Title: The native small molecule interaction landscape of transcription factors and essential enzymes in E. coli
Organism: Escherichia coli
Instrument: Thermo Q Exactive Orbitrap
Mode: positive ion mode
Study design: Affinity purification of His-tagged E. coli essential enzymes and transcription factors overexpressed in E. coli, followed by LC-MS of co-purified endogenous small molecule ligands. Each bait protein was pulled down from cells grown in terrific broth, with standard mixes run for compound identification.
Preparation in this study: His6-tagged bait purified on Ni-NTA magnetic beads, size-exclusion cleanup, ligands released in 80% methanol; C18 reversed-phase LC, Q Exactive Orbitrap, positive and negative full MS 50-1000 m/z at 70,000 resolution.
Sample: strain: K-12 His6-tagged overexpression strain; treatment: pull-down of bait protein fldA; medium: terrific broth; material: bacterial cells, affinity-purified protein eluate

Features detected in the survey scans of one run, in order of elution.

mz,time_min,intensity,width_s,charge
372.285,3.50,7.6e4,19,-
155.117,3.52,5.9e4,9,-
340.881,3.52,5.3e4,35,-
117.986,3.52,4.7e4,52,-
235.330,3.54,5.1e4,9,-
509.140,3.56,4.5e4,13,-
159.149,3.56,4.3e4,17,-
380.873,3.56,4.1e4,9,-
125.113,3.56,3.7e4,8,-
309.168,3.67,5.7e4,15,-
252.119,3.71,6.5e4,9,-
563.960,3.71,5.4e4,24,-
877.818,3.71,4.7e4,33,-
152.070,3.71,4.3e4,10,-
144.138,3.75,7.2e4,18,-
241.230,3.75,4.3e4,12,-
1391.374,3.78,5.9e4,38,-
319.167,3.80,5.6e4,20,-
298.017,3.80,4.6e4,14,-
204.251,3.82,6.4e4,29,-
329.245,3.82,4.4e4,18,-
200.219,3.86,6.6e4,47,-
159.149,3.88,3.8e4,8,-
367.148,3.90,4.4e4,35,-
184.888,3.95,4.5e4,32,-
375.267,3.95,4.1e4,9,-
192.052,3.97,6.4e4,6,-
117.986,3.97,4.5e4,19,-
202.216,3.97,3.2e4,12,-
370.042,3.99,5.0e4,14,-
293.172,3.99,4.4e4,19,-
404.179,4.05,5.8e4,33,-
118.259,4.05,4.7e4,88,-
121.130,4.05,3.4e4,12,-
493.407,4.07,7.0e4,24,-
709.185,4.10,6.1e4,175,-
877.818,4.10,4.9e4,36,-
319.189,4.12,7.3e4,70,-
116.962,4.12,5.3e4,26,-
329.246,4.12,4.4e4,31,-
224.257,4.12,3.5e4,6,-
309.168,4.14,4.5e4,18,-
553.129,4.16,7.1e4,35,-
575.111,4.16,5.0e4,40,-
181.130,4.18,4.5e4,26,-
118.020,4.18,3.0e4,24,-
319.167,4.20,5.8e4,22,-
117.986,4.20,4.9e4,34,-
364.148,4.22,3.8e4,10,-
132.138,4.24,5.2e4,14,-
317.210,4.24,4.9e4,17,-
355.196,4.27,5.3e4,8,-
169.133,4.27,3.8e4,18,-
137.115,4.29,3.8e4,13,-
309.168,4.31,5.2e4,10,-
436.014,4.31,5.2e4,26,-
144.138,4.31,5.0e4,14,-
397.136,4.31,3.1e4,15,-
531.148,4.33,6.6e4,130,-
282.044,4.35,6.8e4,13,-
295.237,4.35,5.5e4,15,-
520.291,4.35,5.0e4,15,-
137.115,4.44,5.7e4,11,-
370.042,4.46,4.5e4,10,-
199.073,4.50,4.3e4,5,-
437.235,4.50,3.9e4,5,-
399.160,4.52,7.4e4,84,-
302.228,4.54,5.4e4,23,-
279.264,4.56,6.1e4,50,-
226.904,4.56,4.7e4,15,-
553.129,4.59,5.6e4,19,-
181.100,4.59,5.2e4,37,-
709.185,4.63,5.3e4,18,-
461.133,4.63,3.8e4,11,-
139.987,4.69,4.2e4,14,-
204.246,4.71,3.5e4,22,-
509.140,4.73,4.1e4,10,-
309.168,4.80,4.5e4,14,-
118.020,4.82,4.8e4,27,-
520.291,4.84,4.3e4,6,-
137.115,4.86,4.9e4,15,-
329.246,4.88,5.1e4,8,-
181.100,4.88,3.3e4,8,-
134.117,4.88,3.2e4,9,-
203.242,4.90,7.2e4,5,-
126.127,4.90,5.6e4,47,-
459.110,4.95,6.3e4,11,-
181.131,4.95,5.6e4,23,-
118.259,4.95,5.0e4,55,-
525.083,4.97,4.2e4,8,-
202.216,5.01,3.8e4,29,-
317.210,5.03,5.2e4,66,-
132.138,5.03,5.1e4,24,-
553.129,5.05,6.7e4,9,-
321.168,5.05,6.0e4,17,-
493.407,5.07,5.0e4,37,-
260.063,5.07,4.0e4,11,-
292.180,5.10,4.7e4,10,-
152.070,5.10,4.5e4,22,-
186.221,5.12,7.6e4,23,-
192.174,5.12,7.2e4,10,-
329.246,5.20,4.3e4,11,-
118.020,5.22,4.7e4,22,-
324.169,5.31,6.3e4,11,-
202.216,5.31,5.6e4,9,-
152.070,5.33,5.0e4,11,-
180.101,5.33,4.8e4,30,-
241.230,5.37,4.8e4,25,-
445.125,5.37,4.6e4,5,-
342.197,5.46,5.6e4,34,-
118.092,5.48,4.6e4,42,-
118.225,5.54,3.9e4,28,-
341.996,5.56,6.6e4,18,-
186.911,5.63,4.4e4,6,-
159.149,5.67,4.5e4,10,-
364.187,5.69,5.4e4,22,-
168.945,5.71,7.5e4,16,-
329.245,5.71,5.2e4,19,-
181.131,5.71,4.9e4,18,-
399.160,5.73,4.9e4,14,-
459.111,5.75,6.5e4,42,-
156.990,5.79,4.7e4,8,-
274.909,5.82,5.5e4,8,-
118.225,5.82,5.1e4,22,-
234.917,5.84,6.8e4,24,-
197.164,5.84,5.8e4,10,-
218.189,5.86,5.5e4,17,-
531.148,5.86,3.5e4,11,-
208.938,5.90,5.9e4,19,-
329.246,5.90,5.2e4,11,-
326.053,5.92,6.4e4,27,-
181.131,6.03,5.4e4,15,-
121.130,6.05,4.9e4,42,-
132.138,6.07,6.1e4,13,-
118.020,6.07,5.4e4,35,-
709.183,6.20,5.6e4,8,-
355.196,6.22,6.5e4,21,-
877.817,6.22,6.1e4,20,-
186.221,6.22,5.7e4,22,-
335.162,6.38,4.0e4,9,-
362.133,6.49,7.0e4,12,-
709.183,6.49,6.2e4,9,-
118.091,6.55,7.2e4,10,-
329.246,6.55,6.3e4,11,-
483.382,6.65,7.6e4,6,-
445.125,6.65,7.0e4,20,-
118.225,6.69,7.7e4,41,-
180.101,6.82,5.9e4,20,-
218.189,6.92,7.6e4,6,-
118.162,6.98,7.6e4,7,-
118.083,6.98,7.2e4,7,-
381.127,7.05,6.6e4,12,-
232.087,7.09,6.5e4,12,-
390.285,7.35,7.7e4,10,-
333.204,7.37,7.6e4,12,-
